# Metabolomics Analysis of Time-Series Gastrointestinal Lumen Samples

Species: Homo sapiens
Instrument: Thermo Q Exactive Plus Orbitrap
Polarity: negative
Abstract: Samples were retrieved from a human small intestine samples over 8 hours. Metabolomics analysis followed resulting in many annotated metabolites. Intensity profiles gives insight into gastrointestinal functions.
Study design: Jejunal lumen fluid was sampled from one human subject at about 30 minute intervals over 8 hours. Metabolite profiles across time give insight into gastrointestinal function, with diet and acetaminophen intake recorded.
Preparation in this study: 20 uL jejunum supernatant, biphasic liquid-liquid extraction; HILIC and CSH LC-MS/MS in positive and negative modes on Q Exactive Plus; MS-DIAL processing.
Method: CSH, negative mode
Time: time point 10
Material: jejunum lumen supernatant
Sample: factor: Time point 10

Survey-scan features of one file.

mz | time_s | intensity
481.3291 | 751 | 4.3e5
297.1521 | 751 | 3.4e5
411.2868 | 751 | 3.0e5
196.0238 | 751 | 2.1e5
290.1753 | 751 | 1.9e5
221.1536 | 751 | 1.9e5
137.0260 | 751 | 1.6e5
236.1042 | 751 | 1.5e5
239.1259 | 751 | 1.5e5
265.9461 | 751 | 1.4e5
269.2481 | 751 | 1.2e5
263.9491 | 751 | 3.7e5
439.2824 | 751 | 2.4e5
151.0386 | 751 | 2.1e5
435.3402 | 751 | 2.0e5
389.2897 | 751 | 1.5e5
357.2826 | 751 | 1.3e5
181.0526 | 752 | 1.3e5
121.0279 | 752 | 4.1e5
409.2901 | 753 | 7.3e5
225.1096 | 753 | 3.0e5
143.9899 | 753 | 2.3e5
324.9207 | 753 | 1.4e5
212.0482 | 753 | 1.4e5
187.0960 | 753 | 1.3e5
421.2978 | 753 | 1.2e5
291.0428 | 754 | 1.1e5
213.1328 | 755 | 1.4e5
304.2114 | 755 | 1.3e5
282.9747 | 755 | 1.4e5
241.0185 | 755 | 1.6e5
215.0809 | 755 | 1.1e5
131.0698 | 756 | 1.8e5
410.2926 | 756 | 1.8e5
148.1117 | 757 | 1.5e5
212.9260 | 757 | 1.5e5
375.1777 | 757 | 1.5e5
269.2480 | 757 | 1.1e5
280.9776 | 758 | 3.7e5
337.2351 | 758 | 3.3e5
145.0855 | 758 | 3.2e5
227.2006 | 758 | 2.0e5
213.0891 | 758 | 1.5e5
239.0948 | 758 | 1.0e6
137.0259 | 758 | 1.6e5
136.9897 | 759 | 2.2e5
241.1053 | 759 | 1.5e5
198.0466 | 759 | 1.4e5
334.9494 | 760 | 2.6e5
213.9250 | 760 | 3.5e5
346.0655 | 760 | 3.3e5
322.0213 | 760 | 2.0e5
240.9774 | 760 | 1.8e5
286.0354 | 760 | 1.5e5
405.3027 | 760 | 1.2e5
211.9282 | 761 | 1.1e6
286.1107 | 761 | 7.9e5
226.0896 | 761 | 5.9e5
159.1012 | 761 | 4.6e5
173.1169 | 761 | 4.3e5
145.0855 | 761 | 3.8e5
220.0190 | 761 | 2.4e5
416.9524 | 761 | 2.1e5
369.9961 | 761 | 2.0e5
312.0124 | 761 | 1.9e5
137.0260 | 761 | 1.8e5
334.1058 | 761 | 1.5e5
402.9367 | 761 | 1.3e5
305.9862 | 761 | 1.3e5
137.0342 | 761 | 1.2e5
134.0457 | 761 | 4.2e5
269.0877 | 761 | 3.5e5
294.9861 | 761 | 2.8e5
266.9623 | 761 | 2.4e5
285.9990 | 761 | 2.3e5
183.0317 | 761 | 2.3e5
262.0201 | 761 | 2.2e5
273.9779 | 761 | 1.8e5
146.0233 | 761 | 1.2e5
230.0480 | 762 | 8.8e5
262.9754 | 762 | 4.6e5
155.0003 | 762 | 4.4e5
348.9651 | 762 | 4.4e5
576.9716 | 762 | 4.2e5
142.9946 | 762 | 3.8e5
171.0261 | 762 | 3.4e5
512.9713 | 762 | 3.2e5
272.0952 | 762 | 3.0e5
498.9558 | 762 | 2.2e5
330.9627 | 762 | 2.0e5
254.9602 | 762 | 2.0e5
482.9833 | 762 | 1.8e5
157.0104 | 762 | 1.1e6
426.9809 | 762 | 1.1e6
344.9780 | 762 | 9.0e5
403.0196 | 762 | 5.6e5
194.9875 | 762 | 5.3e5
362.9807 | 762 | 5.0e5
444.9835 | 762 | 4.9e5
446.0270 | 762 | 4.7e5
430.9679 | 762 | 4.2e5
321.0171 | 762 | 4.0e5
485.0224 | 762 | 3.8e5
256.0821 | 762 | 3.7e5
154.9947 | 762 | 3.6e5
202.9861 | 762 | 3.3e5
176.9589 | 762 | 3.1e5
125.0416 | 762 | 2.5e5
471.0074 | 762 | 2.5e5
317.9754 | 762 | 2.5e5
366.9923 | 762 | 2.4e5
226.0534 | 762 | 2.2e5
364.9777 | 762 | 2.1e5
258.0792 | 762 | 2.1e5
564.9873 | 762 | 2.0e5
185.0416 | 762 | 1.6e5
463.0112 | 762 | 1.0e6
381.0082 | 762 | 9.1e5
316.1032 | 762 | 9.0e5
511.0154 | 762 | 7.7e5
577.0077 | 762 | 5.8e5
236.9703 | 762 | 5.6e5
159.9775 | 762 | 5.4e5
675.0221 | 762 | 5.4e5
579.0032 | 762 | 5.0e5
480.9851 | 762 | 4.6e5
743.0104 | 762 | 3.9e5
642.9796 | 762 | 3.9e5
466.9688 | 762 | 1.1e5
413.0020 | 763 | 1.1e6
509.0198 | 763 | 1.0e6
298.1291 | 763 | 7.8e5
593.0192 | 763 | 7.3e5
591.0239 | 763 | 7.2e5
495.0044 | 763 | 6.6e5
263.0118 | 763 | 6.3e5
497.0006 | 763 | 5.8e5
661.0071 | 763 | 5.7e5
410.9862 | 763 | 4.3e5
574.9920 | 763 | 4.0e5
316.9776 | 763 | 3.9e5
492.9891 | 763 | 3.8e5
562.9892 | 763 | 3.8e5
398.9814 | 763 | 3.8e5
560.9765 | 763 | 3.4e5
710.9668 | 763 | 1.1e5
330.9989 | 763 | 8.1e5
160.9723 | 763 | 5.1e5
181.0079 | 763 | 4.9e5
248.9960 | 763 | 2.7e5
347.0103 | 763 | 2.1e5
213.0890 | 763 | 1.6e5
429.0133 | 763 | 1.2e5
115.9191 | 764 | 9.9e5
156.9796 | 764 | 8.7e5
116.9270 | 764 | 5.9e5
344.1345 | 764 | 5.1e5
114.9346 | 764 | 2.5e5
302.0877 | 764 | 2.3e5
240.1049 | 764 | 1.6e5
211.2259 | 764 | 2.6e5
393.2834 | 764 | 1.8e5
147.9450 | 764 | 1.3e5
209.0657 | 764 | 1.2e5
186.0382 | 765 | 1.8e5
123.9005 | 765 | 1.3e5
212.0996 | 765 | 2.0e5
264.0156 | 765 | 1.5e5
135.0342 | 766 | 2.2e5
114.9347 | 766 | 3.2e5
143.9899 | 767 | 1.9e5
243.9523 | 767 | 1.3e5
213.0207 | 767 | 1.3e5
328.9833 | 767 | 1.7e5
146.9644 | 768 | 6.9e5
198.8960 | 768 | 2.0e5
220.9910 | 769 | 1.4e5
157.9692 | 769 | 1.9e5
213.0890 | 769 | 1.4e5
396.9705 | 769 | 1.1e5
114.9346 | 770 | 2.3e5
126.9997 | 773 | 9.0e5
114.9347 | 774 | 1.9e5
213.0882 | 774 | 1.2e5
212.1296 | 775 | 1.2e6
137.0260 | 776 | 1.4e5
116.9709 | 777 | 1.5e5
